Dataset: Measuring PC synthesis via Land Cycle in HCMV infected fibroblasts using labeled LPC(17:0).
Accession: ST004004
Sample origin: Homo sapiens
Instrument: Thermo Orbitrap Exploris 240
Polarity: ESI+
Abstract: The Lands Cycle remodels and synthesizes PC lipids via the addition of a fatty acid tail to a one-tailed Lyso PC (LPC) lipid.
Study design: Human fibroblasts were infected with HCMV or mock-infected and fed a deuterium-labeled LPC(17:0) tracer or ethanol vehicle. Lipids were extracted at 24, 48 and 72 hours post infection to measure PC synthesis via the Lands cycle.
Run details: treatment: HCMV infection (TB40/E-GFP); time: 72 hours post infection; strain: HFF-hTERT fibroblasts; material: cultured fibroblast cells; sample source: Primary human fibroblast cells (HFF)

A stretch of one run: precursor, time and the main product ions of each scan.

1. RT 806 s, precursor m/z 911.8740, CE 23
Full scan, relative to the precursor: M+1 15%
{105.8839[58]; 143.0903[64]; 228.2122[59]; 254.2557[65]; 294.7483[60]; 345.1323[60]; 441.4444[72]; 497.8583[64]; 575.9550[55]; 607.5678[174]; 608.5678[562]; 609.5718[999]; 610.5739[667]; 619.5592[67]; 808.1450[68]; 874.0280[60]}

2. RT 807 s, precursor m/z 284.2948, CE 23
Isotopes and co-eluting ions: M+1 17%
{284.2946[999]}

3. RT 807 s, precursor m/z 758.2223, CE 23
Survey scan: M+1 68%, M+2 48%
{149.0452[107]; 167.0555[76]; 184.0736[109]; 221.0844[168]; 225.0431[99]; 239.0952[297]; 249.0714[39]; 281.0506[247]; 295.1033[104]; 299.0617[999]; 341.0187[104]; 355.0703[425]; 359.0283[437]; 415.0370[413]; 429.0886[676]; 430.0885[49]; 451.0367[37]; 503.1069[490]; 758.2216[74]}

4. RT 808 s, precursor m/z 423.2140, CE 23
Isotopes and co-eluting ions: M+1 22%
{89.0598[15]; 104.9036[11]; 133.0856[16]; 202.0656[20]; 338.3145[14]; 423.2141[999]}

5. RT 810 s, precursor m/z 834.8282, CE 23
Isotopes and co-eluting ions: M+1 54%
{159.8041[5]; 202.8592[5]; 221.0855[6]; 239.0953[7]; 255.1107[6]; 283.2633[20]; 299.0615[7]; 355.0709[24]; 356.0706[15]; 356.2534[5]; 356.9294[5]; 357.0679[22]; 417.9653[6]; 550.5573[7]; 577.0157[6]; 578.5883[28]; 587.1277[5]; 808.9709[6]; 834.8267[999]}

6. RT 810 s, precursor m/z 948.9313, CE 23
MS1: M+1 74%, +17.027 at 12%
{102.1278[999]; 158.9340[245]; 219.1620[289]; 439.3497[261]; 455.4242[244]; 484.2590[231]; 486.9693[220]; 490.8886[267]}

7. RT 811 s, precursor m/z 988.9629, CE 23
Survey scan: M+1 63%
{142.9300[782]; 270.3041[679]; 273.2574[697]; 343.0818[870]; 624.9186[689]; 652.1992[999]; 763.0165[725]}

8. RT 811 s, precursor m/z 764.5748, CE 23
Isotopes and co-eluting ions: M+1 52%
{102.1277[999]; 110.1092[69]; 173.9021[53]; 184.0734[136]; 297.8007[66]; 321.0743[64]; 395.2943[60]; 487.6607[55]; 524.9910[59]; 607.3937[138]; 607.4828[53]; 663.4532[168]; 689.1719[56]; 748.9499[67]}

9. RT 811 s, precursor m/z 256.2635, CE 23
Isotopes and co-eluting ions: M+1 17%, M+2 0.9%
{256.1861[7]; 256.2632[999]}

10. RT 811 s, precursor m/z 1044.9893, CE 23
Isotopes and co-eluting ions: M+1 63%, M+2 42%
{109.0292[798]; 298.7512[875]; 325.9762[934]; 411.9174[999]; 427.0023[859]; 487.0789[825]; 725.5808[929]; 727.4838[861]}

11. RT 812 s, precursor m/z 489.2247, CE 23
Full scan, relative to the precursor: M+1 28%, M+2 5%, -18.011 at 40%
{104.0246[12]; 199.0249[11]; 292.6902[10]; 377.1885[16]; 433.2512[23]; 489.2252[999]}

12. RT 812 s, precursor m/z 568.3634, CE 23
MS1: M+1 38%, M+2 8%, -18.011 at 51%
{69.9951[492]; 108.9270[619]; 232.0057[476]; 305.7198[549]; 447.7269[537]; 472.8414[572]; 483.2730[999]}

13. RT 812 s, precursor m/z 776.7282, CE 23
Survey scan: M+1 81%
{128.0073[302]; 184.0735[366]; 202.0887[715]; 369.3514[892]; 397.1033[375]; 534.9340[335]; 591.5349[999]; 630.3148[400]; 715.8052[364]}

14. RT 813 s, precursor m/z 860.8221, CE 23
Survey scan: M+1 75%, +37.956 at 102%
{102.1279[999]; 131.0265[255]; 154.8051[210]; 445.8586[257]; 451.8737[202]; 493.3600[210]}

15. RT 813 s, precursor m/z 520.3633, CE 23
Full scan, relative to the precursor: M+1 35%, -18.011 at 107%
{191.0322[957]; 271.8996[948]; 299.0614[966]; 300.0439[885]; 501.9162[999]}

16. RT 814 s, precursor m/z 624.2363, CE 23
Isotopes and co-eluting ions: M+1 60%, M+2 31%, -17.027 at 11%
{65.9161[750]; 137.9099[677]; 138.8521[647]; 155.0584[712]; 386.3850[730]; 442.3483[999]; 464.1591[691]; 497.1910[772]}

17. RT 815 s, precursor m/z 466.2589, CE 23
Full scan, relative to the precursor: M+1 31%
{74.1093[936]; 80.1030[782]; 99.8743[797]; 139.0222[892]; 206.8655[818]; 318.7578[999]; 456.0763[897]}

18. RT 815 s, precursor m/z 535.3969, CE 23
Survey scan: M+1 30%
{65.0767[12]; 113.1541[13]; 123.9314[13]; 216.0099[14]; 239.0939[17]; 281.0529[16]; 299.0611[34]; 313.8652[12]; 360.9655[13]; 368.9447[13]; 369.3014[14]; 405.3599[12]; 415.0372[16]; 535.3963[999]}

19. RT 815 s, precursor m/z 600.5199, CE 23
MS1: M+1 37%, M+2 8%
{96.9940[833]; 253.7159[999]; 273.1786[977]; 512.7584[882]; 520.2028[909]}

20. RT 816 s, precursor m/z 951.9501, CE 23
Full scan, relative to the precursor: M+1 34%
{102.1276[999]; 103.1311[79]; 168.8596[28]; 191.0267[30]; 263.1829[30]; 324.1830[32]; 327.7996[30]; 351.6834[29]; 408.7992[39]; 431.2133[29]; 436.7786[29]; 476.8100[33]; 485.7653[30]; 504.0559[33]; 520.4884[29]; 520.5447[28]; 538.5527[32]; 733.5881[33]}

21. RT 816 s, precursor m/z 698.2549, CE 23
{85.9723[187]; 102.1278[999]; 167.8670[199]; 202.0656[354]; 221.0847[617]; 226.8012[203]; 239.0948[504]; 295.1040[482]; 369.1229[499]; 371.7842[204]; 397.3325[233]; 443.1041[217]; 481.4259[405]; 509.4572[644]; 537.4878[426]}

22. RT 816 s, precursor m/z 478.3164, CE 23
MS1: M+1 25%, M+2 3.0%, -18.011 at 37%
{107.9969[900]; 160.0298[900]; 184.9843[845]; 192.7763[938]; 311.9568[872]; 380.7274[866]; 392.8019[943]; 421.1620[999]}

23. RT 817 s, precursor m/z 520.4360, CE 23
{73.9627[764]; 407.7718[990]; 413.2790[999]; 433.8445[792]}

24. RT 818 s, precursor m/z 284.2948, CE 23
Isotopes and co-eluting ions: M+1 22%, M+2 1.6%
{284.2946[999]}

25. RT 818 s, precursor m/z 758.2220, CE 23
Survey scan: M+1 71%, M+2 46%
{100.0307[32]; 149.0450[120]; 167.0560[98]; 184.0733[63]; 221.0851[159]; 225.0434[69]; 239.0955[172]; 281.0509[292]; 295.1036[100]; 299.0617[999]; 302.9514[34]; 341.0178[65]; 355.0699[459]; 359.0285[451]; 415.0367[512]; 429.0887[671]; 503.1078[576]; 758.2230[59]}

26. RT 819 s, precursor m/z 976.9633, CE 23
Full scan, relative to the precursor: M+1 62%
{102.0649[29]; 102.1277[999]; 206.1988[29]; 239.9475[29]; 261.7052[26]; 594.2174[29]; 724.6395[33]; 777.7750[29]}

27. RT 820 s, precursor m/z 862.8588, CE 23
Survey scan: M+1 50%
{283.2628[9]; 311.2943[15]; 578.5867[19]; 606.6169[18]; 862.8582[999]}

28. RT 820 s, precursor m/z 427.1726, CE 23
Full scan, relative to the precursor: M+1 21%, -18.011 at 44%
{71.9204[18]; 94.0635[21]; 131.9841[21]; 202.1339[18]; 427.1726[999]}

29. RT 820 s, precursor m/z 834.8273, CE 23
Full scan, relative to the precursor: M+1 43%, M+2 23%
{95.0109[13]; 239.0950[31]; 241.2151[14]; 281.0512[15]; 299.0611[30]; 355.0701[61]; 356.0695[41]; 357.0657[71]; 451.0005[20]; 451.8933[16]; 578.5874[28]; 640.2748[19]; 666.1826[19]; 795.3605[17]; 834.8267[999]}

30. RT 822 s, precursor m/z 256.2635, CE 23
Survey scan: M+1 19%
{256.2632[999]}
